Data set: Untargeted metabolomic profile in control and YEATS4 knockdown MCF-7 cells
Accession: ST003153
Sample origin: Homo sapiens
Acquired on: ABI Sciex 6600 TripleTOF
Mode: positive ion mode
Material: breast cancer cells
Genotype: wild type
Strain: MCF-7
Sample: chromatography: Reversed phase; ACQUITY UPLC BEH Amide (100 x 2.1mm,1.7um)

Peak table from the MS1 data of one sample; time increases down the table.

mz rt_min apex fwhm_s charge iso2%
580.496 5.58 8.0e3 4 2 -
791.930 5.58 8.0e3 4 2 -
709.925 5.58 7.7e3 4 1 -
786.995 5.58 7.6e3 4 1 -
892.963 5.58 7.5e3 5 1 -
826.013 5.58 7.1e3 3 - -
621.497 5.58 7.0e3 4 - -
1089.076 5.58 7.0e3 3 - -
551.472 5.58 7.0e3 4 2 -
879.000 5.58 7.0e3 3 2 -
626.063 5.58 6.9e3 4 - -
931.983 5.58 6.9e3 3 2 -
1160.965 5.58 6.9e3 4 1 47
814.035 5.58 6.8e3 3 - -
568.513 5.58 6.8e3 4 2 -
920.008 5.58 6.7e3 4 - -
1113.038 5.58 6.6e3 3 - -
902.958 5.58 6.5e3 3 2 -
943.968 5.58 6.4e3 3 - -
727.466 5.58 6.1e3 4 - -
1025.973 5.58 6.0e3 3 - -
439.940 5.58 5.8e3 5 - -
604.457 5.58 5.8e3 4 2 -
1056.974 5.58 5.7e3 4 - -
686.464 5.58 5.5e3 4 2 -
768.468 5.58 5.5e3 4 2 -
955.947 5.58 5.5e3 4 1 -
708.070 5.58 5.2e3 4 - -
703.505 5.58 5.2e3 3 - -
984.965 5.58 5.2e3 3 2 -
809.473 5.58 5.0e3 3 - -
1033.012 5.58 4.9e3 4 1 -
1037.956 5.58 4.9e3 3 1 -
862.456 5.58 4.9e3 4 2 -
885.920 5.58 4.8e3 4 - -
896.046 5.58 4.8e3 3 - -
563.454 5.58 4.8e3 5 - -
838.495 5.58 4.8e3 3 - -
785.514 5.58 4.8e3 3 - -
522.449 5.58 4.8e3 5 2 -
1013.992 5.58 4.7e3 3 - -
1002.009 5.58 4.6e3 3 - -
773.030 5.58 4.5e3 3 - -
650.521 5.58 4.4e3 3 - -
891.482 5.58 4.3e3 3 - -
780.450 5.58 4.2e3 4 2 -
1066.979 5.58 4.0e3 3 - -
820.089 5.58 4.0e3 4 - -
732.529 5.58 4.0e3 3 2 -
1107.980 5.58 3.9e3 3 - -
973.486 5.58 3.8e3 3 2 -
967.929 5.58 3.8e3 4 - -
825.004 5.58 3.8e3 4 - -
427.963 5.58 3.7e3 6 - -
1090.936 5.58 3.7e3 3 - -
920.504 5.58 3.6e3 3 - -
1049.935 5.58 3.6e3 3 - -
790.076 5.58 3.5e3 3 - -
874.441 5.58 3.4e3 3 2 -
870.977 5.58 3.3e3 5 - -
944.465 5.58 3.2e3 3 - -
902.096 5.58 3.2e3 3 - -
833.434 5.58 3.1e3 4 - -
1131.938 5.58 3.0e3 3 - -
978.056 5.58 2.8e3 3 - -
628.421 5.58 2.7e3 4 - -
1038.456 5.58 2.7e3 3 2 -
1036.970 5.58 2.6e3 4 - -
493.428 5.58 2.5e3 5 - -
587.418 5.58 2.4e3 4 - -
869.996 5.58 2.3e3 6 - -
536.462 5.58 2.3e3 4 - -
659.474 5.58 2.0e3 3 - -
741.480 5.58 2.0e3 3 - -
980.901 5.58 1.9e3 5 - -
930.976 5.58 1.9e3 4 - -
574.933 5.59 1.2e4 5 - -
533.930 5.59 1.2e4 4 - -
615.937 5.59 1.2e4 4 1 -
646.939 5.59 1.1e4 7 - -
210.964 5.59 1.1e4 8 - -
974.967 5.59 9.9e3 5 1 -
627.919 5.59 8.1e3 5 - -
545.912 5.59 7.8e3 5 - -
873.940 5.59 7.8e3 4 1 -
510.467 5.59 6.5e3 4 2 -
645.459 5.59 6.0e3 4 - -
564.933 5.59 6.0e3 7 - -
460.942 5.59 5.6e3 7 - -
542.949 5.59 5.5e3 7 - -
1184.927 5.59 5.4e3 4 - -
624.956 5.59 5.3e3 7 - -
803.913 5.59 5.2e3 5 - -
482.925 5.59 5.1e3 7 - -
730.926 5.59 5.1e3 7 - -
844.914 5.59 5.0e3 4 2 -
766.961 5.59 4.9e3 5 - -
680.903 5.59 4.7e3 5 - -
1080.938 5.59 4.6e3 4 - -
821.454 5.59 4.6e3 4 - -
812.932 5.59 4.5e3 7 - -
938.906 5.59 4.4e3 5 - -
976.950 5.59 4.4e3 5 - -
284.983 5.59 4.4e3 5 - -
657.443 5.59 4.3e3 4 - -
834.916 5.59 4.3e3 6 - -
894.939 5.59 4.2e3 5 - -
926.923 5.59 4.1e3 4 2 -
1058.953 5.59 4.1e3 5 - -
952.987 5.59 4.0e3 4 - -
762.911 5.59 4.0e3 4 - -
1020.911 5.59 4.0e3 4 - -
915.444 5.59 4.0e3 4 2 -
616.440 5.59 4.0e3 4 2 -
651.880 5.59 3.9e3 4 1 -
698.443 5.59 3.9e3 4 2 -
1102.918 5.59 3.9e3 4 - -
1008.930 5.59 3.6e3 3 2 -
998.931 5.59 3.6e3 5 - -
788.968 5.59 3.4e3 5 - -
897.903 5.59 3.4e3 4 1 -
1034.994 5.59 3.2e3 4 - -
751.430 5.59 3.2e3 4 - -
469.464 5.59 2.9e3 4 - -
301.153 5.59 2.8e3 12 - -
410.919 5.59 2.7e3 4 - -
509.011 5.59 2.7e3 7 - -
1060.939 5.59 2.6e3 5 - -
997.446 5.59 2.6e3 3 - -
493.917 5.59 2.6e3 5 - -
918.906 5.59 2.6e3 5 - -
657.935 5.59 2.5e3 4 - -
614.980 5.59 2.5e3 5 - -
202.977 5.59 2.5e3 6 - -
526.006 5.59 2.4e3 7 - -
1062.912 5.59 2.3e3 5 - -
1044.875 5.59 2.3e3 4 - -
608.013 5.59 2.2e3 6 - -
848.970 5.59 2.2e3 4 - -
954.969 5.59 2.0e3 4 - -
495.460 5.59 2.0e3 4 - -
872.958 5.59 2.0e3 6 - -
880.858 5.59 1.8e3 5 - -
693.385 5.59 1.8e3 4 - -
520.940 5.61 1.2e4 7 - -
602.948 5.61 1.2e4 7 - -
684.954 5.61 7.7e3 7 - -
774.893 5.61 6.5e3 6 - -
692.882 5.61 5.9e3 6 - -
856.902 5.61 5.7e3 5 - -
598.899 5.61 4.8e3 5 - -
916.922 5.61 4.8e3 5 - -
626.909 5.61 4.6e3 7 - -
463.905 5.61 4.5e3 5 - -
639.898 5.61 4.4e3 5 - -
721.906 5.61 4.0e3 4 - -
706.965 5.61 3.9e3 5 - -
516.889 5.61 3.9e3 5 - -
216.029 5.61 3.8e3 6 - -
752.910 5.61 3.7e3 7 - -
534.429 5.61 3.7e3 4 - -
557.893 5.61 3.6e3 4 - -
451.925 5.61 3.5e3 6 - -
733.887 5.61 3.3e3 4 - -
575.430 5.61 3.2e3 5 - -
790.924 5.61 3.1e3 5 - -
569.873 5.61 3.0e3 5 - -
663.862 5.61 2.8e3 5 - -
622.857 5.61 2.7e3 5 - -
546.904 5.61 2.6e3 6 - -
979.911 5.61 2.6e3 4 - -
443.998 5.61 2.5e3 7 - -
896.918 5.61 2.4e3 7 - -
734.881 5.61 2.4e3 5 - -
546.411 5.61 2.3e3 4 - -
745.868 5.61 2.3e3 5 - -
839.859 5.61 2.2e3 5 - -
814.912 5.61 2.2e3 7 - -
978.924 5.61 1.9e3 5 - -
1082.919 5.61 1.9e3 4 - -
422.903 5.62 1.1e4 7 - -
356.926 5.62 9.5e3 4 - -
344.999 5.62 7.2e3 8 - -
610.877 5.62 6.5e3 7 - -
262.991 5.62 6.2e3 10 - -
544.901 5.62 4.4e3 7 - -
528.871 5.62 4.2e3 7 - -
648.918 5.62 3.8e3 7 - -
462.898 5.62 3.4e3 4 - -
716.849 5.62 3.3e3 2 - -
708.915 5.62 3.2e3 7 - -
906.803 5.62 3.0e3 6 - -
464.899 5.62 3.0e3 8 - -
670.901 5.62 3.0e3 7 - -
566.910 5.62 2.7e3 8 - -
219.079 5.62 2.6e3 4 - -
588.894 5.62 2.6e3 3 - -
581.856 5.62 2.6e3 5 - -
427.005 5.62 2.5e3 7 - -
378.936 5.62 2.4e3 7 - -
1092.803 5.62 2.4e3 5 - -
173.035 5.63 1.0e4 3 - -
318.913 5.63 9.8e3 4 - -
446.864 5.63 9.6e3 4 - -
340.895 5.63 8.8e3 4 - -
400.919 5.63 8.3e3 5 - -
402.899 5.63 6.1e3 4 - -
954.727 5.63 4.4e3 3 - -
424.880 5.63 4.2e3 2 - -
84.966 5.63 4.2e3 10 - -
380.889 5.63 4.1e3 3 - -
484.905 5.63 3.7e3 7 - -
462.922 5.63 3.7e3 7 - -
486.884 5.63 3.7e3 4 - -
570.873 5.63 3.0e3 3 - -
252.938 5.63 3.0e3 4 - -
508.868 5.63 1.8e3 3 - -
368.961 5.63 1.3e3 3 - -
284.020 5.64 1.2e4 2 - -
168.952 5.64 1.1e4 5 - -
389.989 5.64 6.4e3 3 - -
495.958 5.64 4.9e3 3 - -
471.995 5.64 4.8e3 3 - -
577.964 5.64 3.6e3 2 - -
151.053 5.64 2.7e3 4 - -
554.003 5.64 2.7e3 2 - -
511.989 5.64 2.6e3 3 - -
659.971 5.64 2.3e3 2 - -
343.060 5.64 2.3e3 4 - -
601.925 5.64 2.1e3 3 - -
593.995 5.64 1.8e3 2 - -
202.012 5.64 1.8e3 3 - -
683.936 5.64 1.7e3 3 - -
555.980 5.64 1.7e3 3 - -
212.943 5.64 1.5e3 5 - -
242.008 5.65 1.2e4 3 - -
331.945 5.65 1.1e4 4 - -
347.977 5.65 8.9e3 4 - -
413.952 5.65 5.3e3 3 - -
225.977 5.65 4.9e3 3 - -
429.982 5.65 4.7e3 3 - -
322.994 5.65 4.2e3 3 - -
371.938 5.65 4.2e3 4 - -
81.047 5.65 3.6e3 12 - -
437.914 5.65 3.5e3 4 - -
405.000 5.65 3.5e3 3 - -
362.987 5.65 3.4e3 3 - -
415.930 5.65 3.3e3 3 - -
453.945 5.65 3.3e3 4 - -
160.001 5.65 2.8e3 3 - -
103.041 5.65 2.5e3 7 - -
535.952 5.65 2.4e3 3 - -
487.008 5.65 1.9e3 3 - -
444.996 5.65 1.9e3 3 - -
367.023 5.65 1.8e3 5 - -
261.053 5.65 1.8e3 5 - -
283.036 5.65 1.7e3 5 - -
449.029 5.65 1.7e3 3 - -
334.125 5.65 1.6e3 3 - -
468.955 5.65 1.5e3 3 - -
583.904 5.65 1.4e3 3 - -
490.961 5.65 1.4e3 6 - -
534.932 5.65 1.2e3 3 - -
512.950 5.65 1.2e3 3 - -
117.069 5.67 4.7e3 4 - -
257.020 5.67 4.1e3 3 - -
639.767 5.67 3.3e3 3 2 -
197.096 5.67 3.3e3 5 - -
139.102 5.67 2.8e3 4 - -
428.963 5.67 2.6e3 3 - -
678.323 5.67 2.5e3 5 1 -
628.777 5.67 2.4e3 3 2 -
294.963 5.67 1.4e3 5 - -
175.125 5.68 1.1e4 9 1 -
76.041 5.68 4.7e3 6 - -
656.340 5.68 3.9e3 5 1 -
572.227 5.68 2.0e3 3 - -
200.183 5.68 1.5e3 9 - -
244.104 5.69 6.6e3 3 - -
305.081 5.69 2.0e3 5 - -
436.246 5.69 1.7e3 5 - -
138.070 5.71 3.9e3 4 - -
367.158 5.71 3.5e3 4 - -
217.114 5.71 1.5e3 6 - -
96.058 5.71 1.4e3 4 - -
90.058 5.72 7.0e3 5 1 -
104.110 5.72 4.8e3 12 - -
299.129 5.72 2.1e3 7 - -
152.075 5.72 1.5e3 7 - -
160.102 5.72 1.4e3 5 - -
204.105 5.72 1.3e3 6 - -
358.211 5.72 1.2e3 3 - -
188.041 5.73 9.1e3 5 - -
197.110 5.73 8.2e3 3 1 -
166.059 5.73 6.2e3 6 - -
180.082 5.73 3.0e3 5 - -
601.358 5.73 2.0e3 6 1 -
210.024 5.73 1.7e3 5 - -
95.063 5.73 1.3e3 8 - -
371.208 5.74 5.6e3 5 1 -
149.029 5.74 5.4e3 9 - -
385.270 5.74 2.0e3 9 1 -
305.136 5.74 1.8e3 4 - -
283.111 5.74 1.7e3 2 - -
213.105 5.74 1.4e3 5 - -
288.178 5.76 3.3e3 3 - -
246.117 5.76 1.6e3 5 - -
735.409 5.76 1.3e3 4 - -
380.127 5.76 1.3e3 3 - -
854.052 5.76 1.2e3 3 3 -
817.879 5.76 1.2e3 3 2 -
110.075 5.77 1.1e4 9 - -
365.120 5.77 1.1e4 3 - -
263.086 5.77 1.0e4 3 1 -
136.066 5.77 6.6e3 8 1 -
344.104 5.77 6.0e3 3 1 -
256.104 5.77 3.8e3 6 - -
289.059 5.77 3.6e3 6 1 -
733.327 5.77 3.6e3 3 - -
116.074 5.77 3.6e3 7 - -
297.127 5.77 3.4e3 2 - -
174.092 5.77 2.8e3 7 - -
70.067 5.77 2.7e3 8 - -
250.997 5.77 2.6e3 6 - -
157.066 5.77 2.5e3 3 - -
279.170 5.77 2.2e3 13 - -
206.062 5.77 2.2e3 19 - -
630.385 5.77 2.2e3 3 2 -
349.131 5.77 2.1e3 6 - -
399.161 5.77 2.1e3 10 1 -
278.086 5.77 2.0e3 6 - -
150.043 5.77 1.9e3 5 - -
359.138 5.77 1.8e3 9 - -
257.134 5.77 1.6e3 5 - -
178.064 5.77 1.4e3 9 - -
189.130 5.77 1.3e3 7 - -
430.179 5.77 1.2e3 9 1 -
405.215 5.78 3.2e3 4 - -
284.145 5.78 2.6e3 2 - -
258.118 5.78 2.2e3 4 - -
249.063 5.78 2.1e3 3 - -
218.144 5.78 1.8e3 6 - -
248.103 5.80 3.9e3 4 - -
398.220 5.80 1.3e3 3 - -
1031.342 5.81 1.2e4 4 1 8
528.165 5.81 9.6e3 4 1 -
879.255 5.81 4.7e3 8 - -
779.254 5.81 4.3e3 4 2 -
611.694 5.81 3.0e3 4 - -
435.225 5.81 2.3e3 4 - -
695.725 5.81 2.2e3 5 - -
443.134 5.81 2.1e3 5 2 -
527.665 5.81 2.0e3 4 - -
703.212 5.81 2.0e3 5 1 -
535.152 5.81 1.7e3 6 - -
947.311 5.81 1.7e3 4 2 -
787.240 5.81 1.6e3 6 2 -
516.166 5.81 1.2e3 6 - -
102.058 5.82 1.1e4 21 1 -
521.145 5.82 1.1e4 5 1 -
857.264 5.82 8.8e3 4 1 11
353.087 5.82 7.5e3 6 - -
477.181 5.82 7.1e3 4 1 -
337.122 5.82 6.8e3 4 - -
1025.322 5.82 6.8e3 4 - -
524.155 5.82 6.2e3 5 2 -
692.213 5.82 6.0e3 4 2 -
499.162 5.82 5.5e3 4 - -
608.185 5.82 5.5e3 5 2 -
673.228 5.82 4.1e3 6 1 -
776.246 5.82 4.0e3 4 - -
440.126 5.82 4.0e3 5 - -
129.662 5.82 3.5e3 5 - -
230.121 5.82 3.0e3 7 - -
1199.399 5.82 2.9e3 5 - -
505.167 5.82 2.6e3 6 1 -
944.303 5.82 1.8e3 3 - -
700.200 5.82 1.8e3 5 - -
146.638 5.82 1.7e3 5 - -
684.228 5.82 1.2e3 11 - -
315.127 5.83 2.7e3 4 1 -
252.105 5.83 2.5e3 6 - -
112.042 5.83 1.6e3 7 - -
1041.295 5.83 1.6e3 4 - -
167.027 5.83 1.4e3 12 - -
1028.333 5.83 1.3e3 3 - -
941.293 5.83 1.2e3 4 - -
203.121 5.85 4.3e3 5 - -
1047.313 5.85 2.8e3 6 - -
705.181 5.85 1.9e3 6 1 -
616.169 5.85 1.8e3 6 2 -
841.284 5.85 1.7e3 6 1 -
873.236 5.85 1.6e3 7 1 -
260.206 5.85 1.3e3 8 - -
104.073 5.86 6.5e3 3 - -
86.062 5.86 4.8e3 3 - -
970.984 5.86 3.6e3 3 2 -
959.987 5.86 2.1e3 3 2 -
981.973 5.86 1.5e3 3 2 -
880.257 5.86 1.3e3 9 - -
